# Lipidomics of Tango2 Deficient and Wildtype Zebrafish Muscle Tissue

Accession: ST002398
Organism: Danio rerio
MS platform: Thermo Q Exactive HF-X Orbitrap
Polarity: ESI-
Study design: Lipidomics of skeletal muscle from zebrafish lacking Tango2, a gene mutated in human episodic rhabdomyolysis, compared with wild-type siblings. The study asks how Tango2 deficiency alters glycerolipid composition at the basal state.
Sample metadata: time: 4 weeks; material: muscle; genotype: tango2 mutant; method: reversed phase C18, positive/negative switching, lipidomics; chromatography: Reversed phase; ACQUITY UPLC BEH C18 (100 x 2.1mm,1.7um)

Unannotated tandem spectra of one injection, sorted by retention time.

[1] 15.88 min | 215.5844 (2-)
60.5833=3
125.8726=100
126.8805=9
127.8695=4
128.9952=4
157.8627=29
159.0423=4
166.9920=8
170.8707=5
182.8590=10
194.9872=12
195.0058=3
219.0771=4
219.1030=3

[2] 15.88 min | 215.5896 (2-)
60.9332=2
116.9950=3
125.8726=100
126.8804=8
128.9951=3
153.1284=3
157.8627=28
159.0424=3
166.9927=6
170.8708=5
182.8596=5
194.9876=10
195.0067=3
219.0883=4

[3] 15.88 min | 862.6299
60.9338=100
90.9979=48
213.0145=70
702.2793=82

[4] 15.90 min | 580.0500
60.9373=2
69.9936=1
276.9533=1
347.0308=1
367.0359=7
441.4398=1
491.0450=1
559.0369=2
560.0452=2
580.0504=100

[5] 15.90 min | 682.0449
102.1367=5
143.0109=20
213.0150=42
219.0944=20
235.0344=5
261.8997=5
403.0398=5
453.0340=100
650.0520=12
682.0463=51

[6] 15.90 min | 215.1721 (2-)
122.8940=6
125.8726=100
126.8805=6
128.9955=6
157.8628=23
159.0431=4
166.9925=15
170.8709=4
182.8591=24
194.9879=25
195.0077=6
197.1179=5
219.0906=5
219.1165=5

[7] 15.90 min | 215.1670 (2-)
116.9952=4
122.8936=5
125.8726=100
126.8802=6
128.9952=7
153.1283=5
157.8626=26
159.0419=5
166.9916=17
182.8601=23
194.9872=19
195.0062=5
215.1655=4
219.1035=9

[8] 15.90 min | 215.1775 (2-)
60.5806=4
116.9948=4
125.8725=100
126.8807=9
128.9950=8
153.1278=4
157.8627=29
159.0423=5
166.9922=18
182.8596=27
194.9872=24
195.0063=6
197.1187=6
219.0872=11

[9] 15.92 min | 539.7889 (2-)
60.6429=31
102.9478=42
118.9430=33
146.9382=93
162.9331=23
174.8775=43
187.9418=44
190.9284=54
217.4968=100
218.8687=25
236.8797=53
280.8695=62
352.8553=25
365.2967=17

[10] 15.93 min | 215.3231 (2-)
116.9952=4
125.8726=100
126.8800=7
128.9948=4
153.1280=5
157.8628=26
159.0422=5
166.9925=14
170.8699=5
182.8597=19
194.9872=19
195.0068=5
197.1183=4
219.0972=8

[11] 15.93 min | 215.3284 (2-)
60.9361=5
61.9873=3
125.8725=100
126.8804=8
128.9952=5
153.1280=3
157.8626=32
159.0425=3
166.9923=12
170.8706=4
171.1027=2
182.8589=17
194.9877=16
195.0074=4

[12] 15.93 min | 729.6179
60.9324=100
170.9832=44
204.2370=46
275.8043=43
312.9310=43
520.6452=45
701.2335=65

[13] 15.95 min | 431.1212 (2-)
59.5155=4
60.5830=6
143.0505=5
160.8421=4
171.0559=4
173.0580=36
187.0986=5
199.0376=73
219.0972=12
231.0755=100
350.9886=5
370.9930=4
390.9947=13
411.0060=15

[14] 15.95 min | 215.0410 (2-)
116.9949=6
125.8725=100
126.8805=6
128.9955=7
157.8626=26
159.0424=6
166.9926=21
167.0102=6
170.8712=5
182.8597=39
194.9874=30
195.0064=6
197.1177=5
219.0968=7

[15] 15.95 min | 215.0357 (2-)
60.5827=6
122.8944=6
125.8725=100
126.8805=7
128.9957=7
153.1288=6
157.8626=24
159.0428=8
166.9926=19
170.8709=6
182.8599=35
194.9877=35
195.0067=10
219.0921=10

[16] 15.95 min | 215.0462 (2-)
116.9948=6
122.8932=5
125.8725=100
126.8805=8
128.9954=8
157.8628=27
159.0426=6
166.9919=18
171.1018=5
182.8596=33
194.9874=30
195.0075=8
197.1192=6
219.1023=9

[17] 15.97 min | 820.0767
138.0100=11
145.1330=11
215.7563=100
215.7815=30
281.0483=13
298.2285=12
820.0763=80

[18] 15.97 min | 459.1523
99.9262=2
185.0564=3
199.2288=2
218.1143=13
244.8240=2
245.0913=100
266.8883=2
366.0359=2
418.9880=3
419.1628=2
459.1514=28

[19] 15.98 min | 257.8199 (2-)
215.2688=7
219.8457=44
221.8427=100
257.8192=3

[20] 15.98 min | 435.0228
88.9870=1
215.9284=6
306.9993=1
327.0061=2
347.0103=2
367.0155=1
374.9894=1
395.0075=2
415.0154=3
435.0237=100

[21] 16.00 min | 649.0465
205.0792=2
213.0156=3
347.0138=3
357.1326=2
367.0199=2
387.0263=2
435.0235=21
521.0167=2
580.0473=3
611.8059=2
629.0396=4
649.0466=100

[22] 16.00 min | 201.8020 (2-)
141.8673=2
158.8923=2
159.8934=41
164.8358=100
166.8328=31
201.8021=81
219.8457=3

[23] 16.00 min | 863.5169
60.9347=100
60.9378=70
213.0145=91
288.7964=57
482.7516=54
702.2385=96

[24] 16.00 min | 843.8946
98.0441=20
137.8568=20
174.1062=17
174.2094=20
188.7796=21
218.9208=100
247.0470=19
843.8876=87

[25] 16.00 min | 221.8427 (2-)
99.9248=1
118.8990=1
121.0285=2
145.8984=2
161.8931=2
162.8388=35
176.8368=6
176.9044=1
177.0345=1
186.8734=1
203.8319=2
204.8837=1
218.9198=2
221.8427=100

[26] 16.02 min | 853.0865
60.5947=30
60.7635=16
108.7147=16
162.5695=17
218.6743=90
227.0146=17
277.3948=16
373.4784=17
498.4671=16
853.0889=100

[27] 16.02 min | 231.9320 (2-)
84.9377=26
99.9250=94
100.9327=45
115.9200=65
116.9278=55
127.8695=44
129.9359=28
142.9437=37
143.9516=46
144.9230=26
157.9310=15
175.9417=100
186.9343=50
187.9418=61

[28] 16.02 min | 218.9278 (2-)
129.8669=11
142.8978=8
154.9922=10
158.8924=12
159.8936=10
160.8417=100
170.9876=15
174.9897=40
178.9926=22
190.9924=10
198.9825=26
198.9989=22
201.8351=12
215.3424=51

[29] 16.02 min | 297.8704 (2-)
125.8727=3
134.8940=3
201.8352=2
210.8926=3
217.4152=7
219.8456=43
228.9038=5
242.9194=5
246.8694=17
259.8982=2
260.8852=26
261.8931=100
297.8695=3

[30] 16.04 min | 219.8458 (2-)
60.9343=1
125.8723=1
129.8667=2
143.8984=1
158.8853=1
159.8940=3
160.8418=23
161.8569=1
184.8762=1
187.8888=1
201.8349=1
201.8803=1
202.8873=2
219.8458=100
